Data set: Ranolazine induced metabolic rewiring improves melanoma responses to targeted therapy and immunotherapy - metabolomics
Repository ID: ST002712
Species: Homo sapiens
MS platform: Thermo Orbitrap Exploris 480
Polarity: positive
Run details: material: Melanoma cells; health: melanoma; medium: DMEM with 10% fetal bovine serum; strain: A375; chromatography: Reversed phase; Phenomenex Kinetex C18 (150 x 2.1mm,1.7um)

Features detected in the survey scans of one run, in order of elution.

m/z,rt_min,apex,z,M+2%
794.606,3.80,2.3e5,-,-
131.022,3.81,4.5e5,-,-
230.140,3.81,2.7e5,-,-
374.105,3.81,2.2e5,-,-
115.050,3.81,1.5e5,-,-
392.732,3.81,8.0e5,2,-
402.735,3.81,6.6e5,-,-
264.132,3.81,5.9e5,-,-
406.758,3.81,5.2e5,2,-
107.020,3.81,4.8e5,-,-
419.250,3.81,4.2e5,-,-
133.032,3.81,3.9e5,-,-
493.729,3.81,3.9e5,2,-
417.740,3.81,3.7e5,-,-
178.991,3.81,3.6e5,-,-
131.023,3.81,3.5e5,-,-
284.645,3.81,3.4e5,-,-
332.911,3.81,3.2e5,-,-
432.764,3.81,3.1e5,-,-
346.666,3.81,3.1e5,-,-
119.514,3.81,2.8e5,-,-
234.634,3.81,2.6e5,-,-
441.779,3.81,2.6e5,-,-
219.033,3.81,2.5e5,-,-
860.509,3.81,1.7e5,-,-
268.661,3.81,1.7e5,-,-
313.929,3.81,1.6e5,-,-
188.000,3.82,8.2e5,-,-
248.148,3.82,8.2e5,2,-
114.964,3.82,7.4e5,-,-
226.012,3.82,7.2e5,-,-
169.977,3.82,7.0e5,-,-
108.023,3.82,6.9e5,-,-
386.733,3.82,6.8e5,2,-
122.964,3.82,6.7e5,-,-
140.962,3.82,6.4e5,-,-
167.986,3.82,6.2e5,-,-
414.764,3.82,6.1e5,-,-
153.993,3.82,5.8e5,-,-
91.009,3.82,5.7e5,-,-
385.748,3.82,5.6e5,2,-
161.995,3.82,5.6e5,-,-
175.492,3.82,5.5e5,-,-
119.029,3.82,5.5e5,-,-
378.745,3.82,5.3e5,-,-
142.991,3.82,5.3e5,-,-
112.967,3.82,4.9e5,-,-
113.528,3.82,4.7e5,-,-
249.593,3.82,4.6e5,-,-
398.733,3.82,4.6e5,2,-
184.002,3.82,4.4e5,-,-
113.518,3.82,4.2e5,-,-
213.946,3.82,4.2e5,-,-
143.981,3.82,4.1e5,-,-
119.025,3.82,4.0e5,-,-
101.509,3.82,3.9e5,-,-
327.919,3.82,3.5e5,-,-
291.885,3.82,3.4e5,-,-
155.987,3.82,3.3e5,-,-
443.756,3.82,3.1e5,-,-
150.996,3.82,3.0e5,-,-
286.892,3.82,2.9e5,-,-
67.996,3.82,2.9e5,-,-
424.766,3.82,2.7e5,-,-
206.018,3.82,2.7e5,-,-
157.974,3.82,2.4e5,-,-
228.008,3.82,2.4e5,-,-
491.209,3.82,2.4e5,-,-
241.705,3.82,2.2e5,-,-
285.645,3.82,2.2e5,-,-
190.978,3.82,2.0e5,-,-
164.991,3.82,1.8e5,-,-
503.157,3.82,1.6e5,-,-
92.005,3.82,1.6e5,-,-
304.893,3.82,1.6e5,-,-
196.017,3.82,7.0e5,-,-
113.029,3.82,6.7e5,-,-
142.959,3.82,6.7e5,-,-
378.243,3.82,6.5e5,-,-
379.725,3.82,5.5e5,-,-
405.740,3.82,5.1e5,2,-
246.862,3.82,5.1e5,-,-
203.022,3.82,5.0e5,-,-
418.748,3.82,4.2e5,-,-
418.242,3.82,4.1e5,-,-
145.954,3.82,3.9e5,-,-
385.725,3.82,3.8e5,-,-
118.028,3.82,3.0e5,-,-
196.994,3.82,2.8e5,-,-
128.951,3.82,2.8e5,-,-
222.032,3.82,2.7e5,-,-
504.345,3.82,2.6e5,-,-
456.168,3.82,2.5e5,-,-
331.914,3.82,1.9e5,-,-
77.001,3.82,1.7e5,-,-
99.011,3.83,7.5e5,-,-
119.528,3.83,6.2e5,-,-
183.982,3.83,5.4e5,-,-
125.536,3.83,4.1e5,-,-
96.515,3.83,3.8e5,-,-
270.106,3.83,3.6e5,-,-
100.932,3.83,3.5e5,-,-
389.727,3.83,3.4e5,-,-
399.759,3.83,3.3e5,-,-
478.329,3.83,3.1e5,-,-
441.277,3.83,3.1e5,-,-
424.748,3.83,3.1e5,-,-
744.589,3.83,3.1e5,-,-
413.756,3.83,3.0e5,-,-
197.001,3.83,3.0e5,-,-
359.819,3.83,3.0e5,-,-
120.526,3.83,2.7e5,-,-
290.887,3.83,2.6e5,-,-
165.983,3.83,2.3e5,-,-
445.772,3.83,2.3e5,-,-
172.977,3.83,1.9e5,-,-
792.555,3.83,1.5e5,-,-
160.984,3.83,1.3e5,-,-
139.041,3.83,7.5e5,-,-
172.006,3.83,6.7e5,-,-
114.558,3.83,6.6e5,-,-
129.536,3.83,6.1e5,-,-
102.553,3.83,6.0e5,-,-
117.960,3.83,5.9e5,-,-
119.029,3.83,5.7e5,-,-
92.504,3.83,5.7e5,-,-
117.530,3.83,5.2e5,-,-
100.014,3.83,5.1e5,-,-
84.081,3.83,4.9e5,-,-
127.979,3.83,4.8e5,-,-
92.006,3.83,4.4e5,-,-
133.530,3.83,4.2e5,-,-
69.994,3.83,4.0e5,-,-
254.645,3.83,3.5e5,-,-
234.957,3.83,3.5e5,-,-
391.781,3.83,2.2e5,-,-
161.970,3.83,2.1e5,-,-
249.148,3.83,2.0e5,-,-
201.991,3.83,1.8e5,-,-
131.032,3.83,1.5e5,-,-
87.004,3.83,4.8e5,-,-
169.006,3.83,4.2e5,-,-
83.038,3.83,3.8e5,-,-
386.750,3.83,3.1e5,-,-
96.553,3.83,2.7e5,-,-
144.957,3.83,2.5e5,-,-
240.096,3.83,1.8e5,-,-
107.517,3.83,1.7e5,-,-
128.019,3.83,1.6e5,-,-
98.015,3.84,8.1e5,-,-
89.011,3.84,5.2e5,-,-
74.531,3.84,4.9e5,-,-
74.032,3.84,4.0e5,-,-
70.013,3.84,3.3e5,-,-
255.939,3.84,3.2e5,-,-
296.965,3.84,3.1e5,-,-
163.491,3.84,3.1e5,-,-
132.032,3.84,2.3e5,-,-
101.011,3.84,2.1e5,-,-
119.515,3.84,1.5e5,-,-
83.536,3.84,4.4e5,-,-
74.033,3.84,1.9e5,-,-
123.040,3.85,7.9e5,-,-
141.995,3.85,6.5e5,-,-
157.988,3.85,5.5e5,-,-
318.887,3.85,4.9e5,-,-
412.778,3.85,4.3e5,2,-
174.999,3.85,3.0e5,-,-
320.884,3.85,3.0e5,-,-
92.522,3.85,2.7e5,-,-
472.735,3.85,2.4e5,-,-
182.990,3.85,2.3e5,-,-
96.961,3.85,2.1e5,-,-
103.032,3.85,2.0e5,-,-
277.860,3.85,1.5e5,-,-
249.939,3.85,1.4e5,-,-
82.022,3.85,8.2e5,-,-
208.015,3.85,2.9e5,-,-
125.055,3.85,2.1e5,-,-
116.962,3.85,1.8e5,-,-
219.648,3.85,1.7e5,-,-
99.531,3.86,5.6e5,-,-
90.028,3.86,2.1e5,-,-
115.016,3.86,1.9e5,-,-
125.038,3.86,1.5e5,-,-
78.999,3.86,1.4e5,-,-
97.991,3.86,5.3e5,-,-
123.049,3.86,4.1e5,-,-
102.533,3.86,3.6e5,-,-
193.930,3.86,2.0e5,-,-
129.979,3.86,1.8e5,-,-
185.023,3.86,1.8e5,-,-
203.086,3.86,1.2e5,-,-
184.028,3.86,1.2e5,-,-
69.045,3.86,1.0e5,-,-
269.921,3.86,9.0e4,-,-
110.542,3.87,8.2e5,-,-
104.542,3.87,7.0e5,-,-
154.486,3.87,5.5e5,-,-
143.997,3.87,4.7e5,-,-
